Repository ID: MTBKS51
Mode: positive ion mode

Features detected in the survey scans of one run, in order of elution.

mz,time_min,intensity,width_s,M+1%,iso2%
533.461,15.86,1.1e2,8,-,-
490.423,15.86,1.1e2,5,-,-
467.420,15.86,7.9e1,11,-,-
514.513,15.86,7.0e1,6,-,-
485.475,15.86,6.2e1,4,-,-
661.623,15.86,5.8e1,6,-,-
486.484,15.86,5.5e1,10,-,-
702.648,15.86,5.3e1,6,-,-
450.386,15.87,9.9e1,22,-,-
513.399,15.87,9.3e1,9,-,-
421.339,15.87,8.2e1,46,-,-
459.340,15.87,8.2e1,4,-,-
629.560,15.87,6.8e1,5,-,-
394.333,15.87,6.1e1,15,-,-
704.677,15.87,5.6e1,3,-,-
712.631,15.87,5.6e1,3,-,-
652.533,15.87,4.4e1,5,-,-
630.448,15.87,4.3e1,6,-,-
389.273,15.87,3.5e1,6,-,-
561.496,15.88,1.3e2,45,-,-
642.543,15.88,1.2e2,5,-,-
481.431,15.88,9.9e1,12,-,-
658.593,15.88,7.9e1,10,-,-
469.440,15.88,7.1e1,7,-,-
363.259,15.88,6.7e1,4,-,-
472.474,15.88,4.8e1,4,-,-
728.662,15.88,3.8e1,3,-,-
471.459,15.88,3.3e1,3,-,-
512.392,15.89,1.1e2,11,-,-
702.510,15.89,1.1e2,29,-,-
595.568,15.89,1.0e2,12,-,-
555.548,15.89,8.7e1,10,-,-
540.425,15.89,6.8e1,3,-,-
291.247,15.89,5.5e1,5,-,-
672.488,15.89,4.8e1,3,-,-
427.382,15.89,4.2e1,6,-,-
406.335,15.89,3.8e1,9,-,-
495.454,15.90,1.3e2,9,-,-
491.416,15.90,1.0e2,19,-,-
182.964,15.90,9.2e1,5,-,-
657.560,15.90,7.0e1,3,-,-
553.390,15.90,6.7e1,10,-,-
528.534,15.90,6.2e1,16,-,-
628.450,15.90,4.0e1,4,-,-
431.334,15.90,3.4e1,5,-,-
603.536,15.91,1.1e2,25,-,-
487.363,15.91,1.0e2,10,-,-
637.616,15.91,7.6e1,22,-,-
380.314,15.91,7.3e1,7,-,-
688.636,15.91,7.0e1,7,-,-
422.357,15.91,6.7e1,3,-,-
597.592,15.91,6.5e1,7,-,-
542.546,15.91,5.9e1,4,46,-
313.231,15.91,5.4e1,5,-,-
457.332,15.91,5.3e1,2,-,-
286.902,15.91,3.1e1,10,-,-
581.558,15.91,1.3e2,14,-,-
582.575,15.91,1.2e2,3,-,-
423.346,15.91,9.9e1,7,-,-
451.380,15.91,9.4e1,10,-,-
684.581,15.91,8.4e1,5,-,-
623.593,15.91,7.9e1,4,-,-
696.594,15.91,6.2e1,5,-,-
665.646,15.91,5.8e1,13,-,-
365.277,15.91,5.6e1,5,-,-
644.461,15.91,5.5e1,7,-,-
434.355,15.91,5.2e1,6,-,-
716.533,15.91,5.0e1,11,-,-
336.284,15.91,4.9e1,6,-,-
617.553,15.92,1.0e2,9,-,-
555.423,15.92,6.9e1,6,-,-
542.539,15.92,6.7e1,9,-,-
103.957,15.92,4.8e1,40,-,-
472.362,15.92,4.8e1,6,-,-
458.347,15.92,3.9e1,3,-,-
495.447,15.93,1.2e2,11,-,-
437.361,15.93,9.8e1,8,-,-
585.481,15.93,9.5e1,7,-,-
569.561,15.93,9.2e1,26,-,-
651.626,15.93,6.6e1,8,-,-
352.297,15.93,5.1e1,15,-,-
1118.345,15.93,4.6e1,4,-,-
444.333,15.93,4.4e1,9,-,-
375.260,15.93,3.1e1,8,-,-
414.390,15.93,3.1e1,7,-,-
541.430,15.94,7.6e1,7,-,-
540.417,15.94,7.5e1,3,-,-
411.344,15.94,7.1e1,8,-,-
638.529,15.94,6.9e1,5,-,-
514.412,15.94,6.2e1,4,-,-
409.339,15.94,6.1e1,6,-,-
710.605,15.94,5.1e1,4,-,-
626.537,15.95,9.4e1,5,-,-
662.634,15.95,9.2e1,4,-,-
633.579,15.95,9.0e1,5,-,-
629.533,15.95,8.8e1,8,-,-
499.381,15.95,8.2e1,16,-,-
284.903,15.95,7.8e1,4,-,-
146.979,15.95,7.1e1,5,-,-
569.461,15.95,5.8e1,4,-,-
